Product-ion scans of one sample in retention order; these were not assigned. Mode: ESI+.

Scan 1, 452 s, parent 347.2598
- [347.259] 100
- [95.087] 21
- [81.071] 13
- [109.103] 12
- [135.118] 11
- [121.103] 7
- [93.071] 7
- [107.087] 6
- [69.071] 5
- [105.071] 5
- [149.134] 4
- [57.071] 4
- [119.087] 4
- [99.045] 3
- [79.055] 3
- [114.134] 3
- [262.889] 3
- [333.229] 3
- [178.064] 3
- [72.086] 3
- [333.356] 3
- [125.061] 2

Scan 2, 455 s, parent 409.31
- [69.071] 100
- [229.160] 95
- [95.086] 87
- [83.086] 76
- [203.180] 73
- [109.102] 63
- [107.086] 55
- [121.102] 52
- [161.133] 49
- [81.071] 46
- [409.308] 46
- [189.164] 46
- [187.149] 41
- [135.081] 39
- [147.117] 39
- [133.102] 38
- [119.086] 37
- [149.133] 34
- [163.149] 34
- [175.149] 33
- [135.118] 31
- [231.175] 30
- [201.128] 30
- [105.071] 28
- [205.160] 26
- [177.164] 26
- [171.118] 26
- [93.071] 25
- [173.133] 25
- [175.112] 24
- [123.081] 23
- [123.117] 23
- [266.168] 22
- [57.071] 21
- [145.102] 20
- [159.118] 19

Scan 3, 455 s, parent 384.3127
- [366.302] 100
- [140.071] 82
- [110.061] 64
- [86.061] 22
- [84.045] 22
- [367.305] 16
- [81.071] 11
- [112.076] 11
- [95.086] 9
- [348.291] 8
- [69.071] 8
- [263.239] 7
- [57.071] 7
- [109.102] 7
- [128.071] 6
- [83.086] 6
- [82.066] 6
- [121.102] 6
- [126.055] 5
- [71.086] 5
- [95.050] 5
- [98.061] 5
- [97.102] 5
- [67.055] 5
- [93.071] 4
- [141.075] 4
- [135.118] 3
- [147.118] 3
- [107.086] 3
- [85.102] 3

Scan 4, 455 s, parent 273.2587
- [95.086] 100
- [109.102] 99
- [149.133] 90
- [123.117] 75
- [81.071] 74
- [121.102] 71
- [107.086] 64
- [273.259] 60
- [135.117] 57
- [163.149] 52
- [69.071] 48
- [161.133] 47
- [217.196] 43
- [189.164] 42
- [203.180] 33
- [147.117] 30
- [191.180] 29
- [177.165] 29
- [93.071] 29
- [175.149] 26
- [83.086] 26
- [97.102] 23
- [137.133] 23
- [119.086] 21
- [133.102] 20
- [105.071] 20
- [57.071] 15
- [67.055] 14
- [55.055] 12
- [231.211] 11
- [151.149] 11
- [111.118] 10
- [79.055] 7
- [150.136] 7
- [218.200] 6
- [162.137] 6

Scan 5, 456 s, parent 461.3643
- [165.092] 100
- [95.086] 26
- [81.071] 21
- [69.071] 20
- [109.102] 19
- [177.092] 19
- [164.084] 14
- [139.076] 13
- [166.095] 13
- [205.123] 13
- [83.086] 13
- [57.071] 11
- [137.060] 10
- [97.102] 10
- [123.117] 8
- [151.076] 8
- [167.071] 8
- [165.055] 7
- [71.086] 6
- [443.351] 6
- [67.055] 6
- [55.055] 6
- [397.348] 6
- [149.097] 5
- [111.118] 5
- [107.086] 5
- [121.102] 5
- [135.117] 5
- [149.133] 4
- [193.087] 4
- [137.133] 4
- [179.071] 4
- [93.071] 4
- [181.086] 4
- [125.060] 3
- [147.117] 3

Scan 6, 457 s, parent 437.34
- [189.164] 100
- [95.086] 93
- [175.148] 85
- [177.164] 85
- [133.101] 79
- [109.101] 75
- [201.164] 74
- [119.086] 71
- [121.101] 71
- [107.086] 59
- [81.070] 55
- [391.336] 53
- [163.148] 52
- [203.180] 48
- [215.179] 46
- [159.117] 43
- [161.132] 42
- [147.117] 40
- [135.117] 36
- [123.117] 36
- [69.070] 35
- [187.148] 32
- [437.344] 31
- [93.070] 29
- [229.195] 28
- [145.101] 28
- [173.133] 26
- [89.060] 26
- [105.070] 24
- [87.045] 24
- [83.086] 23
- [149.133] 23
- [67.055] 19
- [57.071] 18
- [243.211] 17
- [71.086] 14

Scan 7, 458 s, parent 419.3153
- [419.319] 100
- [95.086] 48
- [81.071] 42
- [69.071] 36
- [57.071] 30
- [119.086] 24
- [109.102] 23
- [93.071] 22
- [71.086] 19
- [133.102] 18
- [107.086] 18
- [67.055] 11
- [159.118] 11
- [97.102] 11
- [105.071] 11
- [97.066] 10
- [105.034] 10
- [147.117] 10
- [145.102] 10
- [121.102] 9
- [135.118] 9
- [123.118] 9
- [55.055] 8
- [291.269] 7
- [69.034] 7
- [85.102] 7
- [83.086] 7
- [123.081] 7
- [131.086] 7
- [161.133] 6
- [149.133] 6
- [91.055] 5
- [187.148] 5
- [125.097] 5
- [87.045] 5
- [71.050] 5

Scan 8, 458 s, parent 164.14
- [164.144] 100
- [113.964] 69
- [131.975] 20
- [72.938] 18
- [90.948] 8
- [107.086] 4
- [137.097] 3

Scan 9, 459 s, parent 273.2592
- [163.149] 100
- [95.086] 50
- [149.133] 47
- [109.102] 45
- [81.071] 41
- [107.086] 38
- [69.071] 32
- [63.887] 28
- [135.117] 26
- [121.102] 24
- [273.259] 22
- [123.117] 21
- [57.071] 20
- [147.117] 19
- [93.071] 18
- [161.133] 18
- [217.196] 16
- [191.180] 14
- [119.086] 13
- [83.086] 13
- [203.180] 13
- [177.164] 13
- [189.165] 12
- [133.102] 12
- [164.152] 11
- [97.102] 11
- [175.149] 11
- [71.086] 11
- [105.070] 10
- [137.133] 10
- [67.055] 10
- [55.055] 9
- [255.102] 9
- [231.102] 7
- [63.890] 4
- [159.117] 4

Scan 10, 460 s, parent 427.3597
- [205.160] 100
- [165.092] 23
- [69.071] 19
- [81.071] 15
- [95.087] 15
- [83.087] 13
- [109.102] 13
- [427.361] 11
- [206.164] 10
- [57.071] 9
- [135.118] 7
- [173.097] 7
- [121.102] 7
- [71.087] 7
- [107.087] 7
- [97.102] 6
- [133.102] 6
- [219.176] 6
- [409.350] 6
- [123.118] 6
- [55.055] 5
- [187.149] 5
- [137.134] 5
- [149.134] 5
- [93.071] 5
- [161.134] 5
- [269.192] 4
- [177.165] 4
- [64.051] 4
- [119.087] 4
- [147.118] 4
- [159.118] 4
- [145.102] 4
- [111.118] 4
- [189.165] 4
- [163.149] 3

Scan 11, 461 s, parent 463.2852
- [463.284] 100
- [355.227] 88
- [356.230] 15
- [131.048] 7
- [95.087] 3

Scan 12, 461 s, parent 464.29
- [355.227] 100
- [464.288] 76
- [356.230] 47
- [131.048] 8
- [357.233] 5
- [63.949] 4
- [95.087] 4

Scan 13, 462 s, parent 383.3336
- [95.086] 100
- [109.102] 92
- [149.133] 68
- [121.102] 67
- [135.117] 63
- [107.086] 48
- [123.118] 43
- [81.071] 41
- [147.117] 33
- [191.180] 32
- [161.133] 31
- [205.196] 31
- [383.333] 30
- [163.149] 27
- [93.071] 26
- [97.102] 23
- [159.118] 23
- [83.086] 21
- [133.102] 21
- [69.071] 19
- [119.086] 19
- [105.071] 18
- [173.133] 17
- [67.055] 17
- [175.149] 16
- [145.102] 14
- [137.133] 13
- [177.165] 12
- [55.055] 11
- [203.180] 11
- [177.129] 11
- [269.227] 10
- [57.071] 10
- [189.165] 10
- [365.322] 9
- [213.165] 9

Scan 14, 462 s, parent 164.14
- [164.143] 100
- [113.964] 65
- [72.938] 19
- [131.974] 18
- [90.948] 6
- [137.096] 3
- [107.086] 2

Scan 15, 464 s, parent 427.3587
- [205.159] 100
- [165.092] 77
- [69.071] 43
- [95.086] 33
- [81.071] 33
- [109.102] 27
- [83.086] 24
- [191.107] 19
- [427.358] 18
- [107.086] 18
- [57.071] 16
- [97.102] 15
- [135.117] 15
- [121.102] 14
- [175.113] 14
- [123.117] 12
- [93.071] 11
- [173.097] 11
- [55.055] 11
- [205.124] 10
- [71.086] 10
- [159.117] 9
- [409.349] 9
- [203.107] 9
- [64.045] 9
- [149.133] 9
- [206.163] 9
- [119.086] 8
- [145.102] 8
- [133.102] 8
- [147.117] 8
- [177.092] 7
- [137.133] 7
- [187.149] 7
- [67.055] 7
- [161.133] 7

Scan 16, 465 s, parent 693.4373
- [484.355] 100
- [202.061] 78
- [468.361] 51
- [321.278] 39
- [482.340] 23
- [319.263] 18
- [485.359] 17
- [186.066] 12
- [305.283] 11
- [693.446] 11
- [469.363] 8
- [483.345] 7
- [203.065] 5
- [322.282] 4
- [95.087] 4
- [81.071] 4
- [320.265] 4
- [109.102] 3

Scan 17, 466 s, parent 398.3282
- [380.317] 100
- [140.071] 38
- [99.045] 33
- [350.306] 32
- [98.061] 23
- [381.320] 17
- [95.086] 13
- [362.306] 13
- [264.269] 13
- [81.071] 11
- [124.076] 10
- [69.071] 10
- [154.087] 9
- [109.102] 8
- [57.071] 8
- [121.102] 7
- [83.086] 7
- [93.071] 6
- [67.055] 6
- [135.117] 6
- [71.086] 6
- [147.117] 5
- [107.086] 5
- [351.310] 5
- [191.002] 5
- [86.097] 5
- [97.102] 5
- [176.986] 5
- [282.280] 4
- [123.117] 4
- [161.133] 4
- [175.007] 4
- [64.013] 4
- [55.055] 4
- [265.251] 4
- [160.991] 3

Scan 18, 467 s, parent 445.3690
- [165.092] 100
- [69.071] 26
- [181.050] 25
- [83.086] 20
- [95.086] 17
- [81.071] 16
- [57.071] 15
- [109.102] 13
- [191.107] 13
- [97.102] 11
- [55.055] 10
- [71.086] 10
- [63.923] 9
- [166.095] 8
- [149.097] 8
- [175.112] 8
- [107.086] 8
- [123.117] 8
- [93.070] 7
- [135.118] 7
- [121.102] 7
- [205.122] 6
- [163.113] 6
- [63.919] 6
- [137.097] 6
- [173.097] 6
- [177.091] 6
- [167.071] 5
- [149.133] 5
- [203.107] 5
- [85.102] 5
- [137.133] 5
- [111.118] 4
- [139.076] 4
- [133.102] 4
- [409.348] 4

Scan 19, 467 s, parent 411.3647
- [411.365] 100
- [81.071] 73
- [95.086] 24
- [109.102] 19
- [163.149] 15
- [107.050] 14
- [157.102] 13
- [69.071] 12
- [107.086] 11
- [135.118] 11
- [71.087] 9
- [149.133] 9
- [121.102] 9
- [93.071] 9
- [57.071] 9
- [123.118] 8
- [83.086] 7
- [85.102] 6
- [97.102] 6
- [177.165] 6
- [133.102] 5
- [67.055] 5
- [147.118] 5
- [159.118] 5
- [111.118] 5
- [145.102] 5
- [137.133] 5
- [119.086] 4
- [393.355] 4
- [105.071] 4
- [79.055] 4
- [161.133] 4
- [171.118] 3
- [191.180] 3
- [327.080] 3
- [211.149] 3

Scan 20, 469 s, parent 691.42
- [319.262] 100
- [482.338] 93
- [303.267] 19
- [466.344] 16
- [483.342] 16
- [320.265] 10
- [202.061] 8
- [81.071] 4
- [211.095] 3
- [95.086] 3
- [467.350] 3

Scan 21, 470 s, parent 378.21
- [335.170] 100
- [337.186] 59
- [355.197] 45
- [333.154] 28
- [353.181] 13
- [336.172] 13
- [338.190] 9
- [257.086] 8
- [69.071] 7
- [356.200] 6
- [57.071] 6
- [237.059] 6
- [255.070] 6
- [81.071] 5
- [331.139] 5
- [95.087] 5
- [165.038] 3
- [334.159] 3
- [351.164] 3
- [243.070] 3
- [193.069] 3
- [72.938] 3
- [107.087] 3

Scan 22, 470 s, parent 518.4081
- [125.097] 100
- [227.130] 91
- [97.103] 77
- [313.277] 77
- [189.114] 73
- [57.071] 52
- [245.141] 49
- [95.087] 45
- [71.087] 42
- [81.071] 39
- [171.103] 38
- [83.087] 32
- [85.102] 25
- [107.087] 25
- [109.103] 25
- [67.056] 23
- [69.071] 20
- [55.055] 18
- [57.035] 16
- [153.093] 13
- [121.103] 8
- [69.035] 7
- [314.280] 7
- [123.118] 7
- [114.093] 6
- [228.133] 6
- [93.071] 6
- [135.118] 5
- [143.109] 5
- [135.082] 5
- [257.251] 5
- [119.087] 5
- [239.240] 4
- [110.106] 4
- [126.102] 4
- [111.082] 4

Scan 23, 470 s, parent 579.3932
- [579.393] 100
- [267.123] 45
- [323.150] 13
- [313.277] 6
- [284.107] 6
- [95.087] 5
- [57.071] 5
- [81.071] 5
- [268.113] 4
- [83.087] 4
- [69.071] 4
- [109.103] 3
- [67.055] 3
- [71.087] 3
- [253.088] 3
- [85.103] 2
- [283.101] 2
- [121.103] 2
- [107.087] 2
- [135.118] 2
- [203.108] 2

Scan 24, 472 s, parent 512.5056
- [60.045] 100
- [282.280] 24
- [256.264] 24
- [300.290] 13
- [270.280] 11
- [95.086] 7
- [268.264] 7
- [57.071] 6
- [81.071] 6
- [74.061] 5
- [56.050] 5
- [83.086] 5
- [264.269] 5
- [69.071] 5
- [71.086] 5
- [252.269] 5
- [97.102] 4
- [286.275] 4
- [67.055] 4

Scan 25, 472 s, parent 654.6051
- [60.045] 100
- [398.364] 54
- [380.353] 36
- [282.280] 32
- [300.290] 18
- [95.086] 11
- [74.061] 9
- [81.071] 8
- [270.279] 8
- [69.071] 8
- [83.086] 8
- [57.071] 7
- [399.367] 6
- [109.102] 6
- [56.050] 6
- [71.086] 5
- [97.102] 5
- [67.055] 5
- [264.269] 5
- [381.356] 5
- [252.269] 4
- [636.597] 4
- [93.070] 4
- [618.584] 4
- [121.101] 4
- [55.055] 3
- [336.327] 3
- [107.086] 3
- [283.285] 3

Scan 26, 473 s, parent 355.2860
- [57.071] 100
- [71.087] 80
- [95.086] 55
- [85.102] 46
- [81.071] 39
- [83.086] 32
- [355.284] 29
- [109.102] 28
- [67.055] 23
- [69.071] 21
- [97.102] 15
- [123.118] 12
- [55.055] 10
- [308.902] 6
- [121.102] 4
- [119.087] 4
- [93.071] 4
- [107.087] 4
- [137.133] 3

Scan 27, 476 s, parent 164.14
- [113.964] 100
- [72.938] 27
- [131.975] 23
- [90.949] 10
- [107.086] 3

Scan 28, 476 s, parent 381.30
- [95.086] 100
- [69.071] 91
- [81.071] 90
- [83.086] 81
- [67.055] 63
- [109.102] 53
- [97.102] 50
- [121.102] 44
- [57.071] 41
- [55.055] 40
- [135.117] 35
- [93.071] 31
- [71.086] 26
- [107.086] 25
- [149.133] 16
- [123.118] 15
- [79.055] 15
- [111.118] 14
- [85.102] 12
- [97.066] 8
- [163.149] 7
- [111.081] 6
- [137.133] 6
- [161.133] 5
- [133.102] 5
- [71.050] 5
- [96.090] 4
- [57.034] 4
- [125.097] 4
- [85.066] 4
- [84.090] 4
- [82.074] 4
- [99.081] 4
- [153.128] 3
- [151.149] 3
- [119.086] 3

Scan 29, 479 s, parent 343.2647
- [189.165] 100
- [109.102] 81
- [121.102] 46
- [297.260] 31
- [107.087] 29
- [95.087] 26
- [201.165] 25
- [119.087] 19
- [123.118] 15
- [81.071] 12
- [175.149] 12
- [67.055] 11
- [93.071] 10
- [161.133] 10
- [135.118] 9
- [149.133] 9
- [83.086] 9
- [147.118] 9
- [187.149] 8
- [173.133] 8
- [190.168] 8
- [133.102] 7
- [240.235] 7
- [153.092] 6
- [69.071] 6
- [227.181] 5
- [235.170] 5
- [105.071] 5
- [207.175] 4
- [298.262] 4
- [55.055] 4
- [163.149] 4
- [57.071] 4
- [165.092] 4
- [145.102] 4
- [79.055] 3

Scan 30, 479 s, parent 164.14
- [113.965] 100
- [72.938] 28
- [131.975] 26
- [90.949] 9
- [107.086] 8
- [137.097] 4

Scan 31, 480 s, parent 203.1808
- [203.181] 100
- [147.118] 60
- [133.102] 57
- [119.086] 37
- [95.087] 37
- [161.133] 27
- [105.071] 27
- [109.102] 26
- [107.086] 19
- [121.102] 14
- [81.071] 13
- [69.071] 10
- [175.149] 9
- [93.071] 7
- [111.969] 6
- [91.055] 6
- [55.055] 6
- [83.087] 5
- [123.118] 5
- [67.055] 5
- [161.083] 4
- [174.141] 4
- [145.102] 4
- [148.121] 4
- [134.105] 4
- [188.084] 4
- [135.117] 4
- [97.102] 3
- [57.071] 3
- [160.125] 3
- [129.980] 3
- [159.118] 3
- [112.968] 3
- [110.105] 2
- [120.090] 2
- [146.106] 2

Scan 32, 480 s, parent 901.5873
- [561.252] 100
- [563.268] 56
- [560.244] 36
- [623.289] 35
- [573.253] 22
- [562.256] 22
- [577.284] 22
- [622.281] 16
- [517.262] 13
- [564.270] 12
- [591.264] 11
- [491.247] 11
- [516.253] 9
- [519.280] 8
- [486.245] 8
- [578.289] 8
- [531.241] 8
- [624.291] 8
- [533.257] 7
- [605.282] 6
- [546.268] 5
- [579.297] 5
- [489.229] 5
- [69.071] 5
- [574.256] 5
- [487.216] 4
- [559.235] 4
- [505.263] 4
- [506.270] 3
- [97.102] 3
- [592.262] 3
- [63.996] 3
- [83.086] 3
- [547.275] 3

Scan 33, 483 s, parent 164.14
- [113.965] 100
- [72.938] 28
- [131.975] 26
- [90.949] 9
- [107.086] 5
- [122.072] 4
- [137.097] 4
- [135.105] 3

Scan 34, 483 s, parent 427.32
- [81.071] 100
- [69.071] 60
- [165.092] 35
- [95.086] 31
- [109.102] 28
- [83.087] 23
- [107.087] 19
- [57.071] 18
- [173.097] 15
- [121.102] 12
- [123.118] 11
- [135.118] 11
- [93.071] 10
- [97.102] 10
- [133.102] 10
- [191.108] 10
- [55.055] 9
- [71.087] 9
- [147.117] 8
- [161.134] 8
- [145.102] 8
- [159.118] 7
- [119.086] 7
- [137.133] 7
- [149.134] 6
- [205.124] 6
- [269.191] 6
- [175.113] 6
- [79.055] 6
- [67.055] 6
- [105.071] 5
- [161.097] 5
- [111.118] 5
- [82.074] 5
- [157.102] 5
- [267.176] 5

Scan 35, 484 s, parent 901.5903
- [561.253] 100
- [563.269] 52
- [560.246] 37
- [623.291] 36
- [573.254] 26
- [562.257] 23
- [577.285] 20
- [622.283] 16
- [591.265] 12
- [564.273] 11
- [517.265] 11
- [516.257] 10
- [624.294] 9
- [578.291] 9
- [491.247] 9
- [486.245] 8
- [519.279] 7
- [531.245] 7
- [546.266] 6
- [574.257] 6
- [605.280] 6
- [533.258] 6
- [63.926] 6
- [487.220] 5
- [579.299] 4
- [489.228] 4
- [505.265] 4
- [547.275] 3
- [506.269] 3
- [545.262] 3
- [69.071] 3

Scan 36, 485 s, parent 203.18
- [203.181] 100
- [147.118] 86
- [133.102] 47
- [161.133] 40
- [81.071] 34
- [95.087] 22
- [105.071] 22
- [119.087] 22
- [109.102] 17
- [121.102] 15
- [69.071] 13
- [107.087] 12
- [160.126] 10
- [64.001] 8
- [93.071] 6
- [148.121] 5
- [161.083] 5
- [111.969] 5
- [83.086] 5
- [159.118] 4
- [188.084] 4
- [123.118] 4
- [135.117] 4
- [145.102] 4
- [175.149] 4
- [91.055] 4
- [162.137] 3

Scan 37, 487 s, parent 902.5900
- [561.251] 100
- [562.255] 56
- [563.266] 53
- [560.244] 34
- [623.288] 33
- [564.271] 30
- [573.252] 21
- [624.292] 20
- [577.283] 18
- [517.261] 15
- [578.287] 14
- [574.255] 14
- [622.281] 11
- [591.262] 9
- [491.246] 9
- [516.254] 9
- [486.243] 8
- [519.278] 8
- [592.266] 7
- [531.241] 7
- [546.264] 7
- [579.295] 7
- [518.268] 6
- [533.253] 5
- [492.251] 5
- [532.246] 5
- [520.282] 5
- [547.273] 4
- [605.278] 4
- [69.071] 4
- [489.226] 4
- [565.273] 4
- [506.268] 4
- [490.236] 4
- [487.244] 4
- [487.219] 3

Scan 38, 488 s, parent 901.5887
- [561.250] 100
- [563.266] 53
- [560.243] 38
- [623.287] 36
- [573.251] 24
- [562.254] 23
- [577.282] 19
- [622.280] 17
- [564.270] 12
- [591.261] 12
- [517.262] 11
- [624.291] 10
- [491.245] 9
- [578.287] 9
- [486.243] 8
- [516.254] 8
- [519.277] 7
- [531.241] 7
- [546.264] 7
- [574.254] 6
- [533.254] 5
- [579.299] 5
- [487.216] 4
- [605.278] 4
- [63.929] 4
- [489.226] 4
- [559.231] 4
- [505.262] 4
- [506.268] 3
- [592.264] 3

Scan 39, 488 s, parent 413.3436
- [135.117] 100
- [81.071] 83
- [95.086] 46
- [163.149] 42
- [121.102] 39
- [275.274] 33
- [57.071] 32
- [71.086] 32
- [69.071] 29
- [85.102] 27
- [109.102] 27
- [107.086] 27
- [149.133] 26
- [93.071] 20
- [177.164] 19
- [83.086] 15
- [97.102] 14
- [111.118] 12
- [123.118] 11
- [67.055] 10
- [133.102] 9
- [191.180] 7
- [136.121] 7
- [79.055] 7
- [164.152] 7
- [137.133] 5
- [55.055] 5
- [111.081] 5
- [276.278] 5
- [105.071] 4
- [159.118] 4
- [119.086] 4
- [109.065] 4
- [82.074] 4
- [64.001] 4
- [161.133] 3

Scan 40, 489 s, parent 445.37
- [165.092] 100
- [164.084] 21
- [428.367] 14
- [205.123] 13
- [83.086] 11
- [69.071] 11
- [57.071] 6
- [191.107] 5
- [291.270] 5
- [97.102] 5
- [177.091] 5
- [149.097] 5
- [81.071] 4
- [166.095] 4
- [95.086] 4
- [71.086] 4
- [203.108] 4
- [109.102] 3
- [55.055] 3

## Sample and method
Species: Euphorbiaceae
Mass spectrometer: Q-Exactive Plus
Preparation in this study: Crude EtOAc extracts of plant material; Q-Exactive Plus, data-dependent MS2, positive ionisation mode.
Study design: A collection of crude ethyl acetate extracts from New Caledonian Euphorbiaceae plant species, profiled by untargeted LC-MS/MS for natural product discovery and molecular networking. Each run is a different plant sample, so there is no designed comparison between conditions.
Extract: ethyl acetate
Setting: New Caledonia
Method: Q-Exactive Plus, ddMS2, positive mode
Material: plant crude extract
Data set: New Caledonian Euphorbiaceae part1
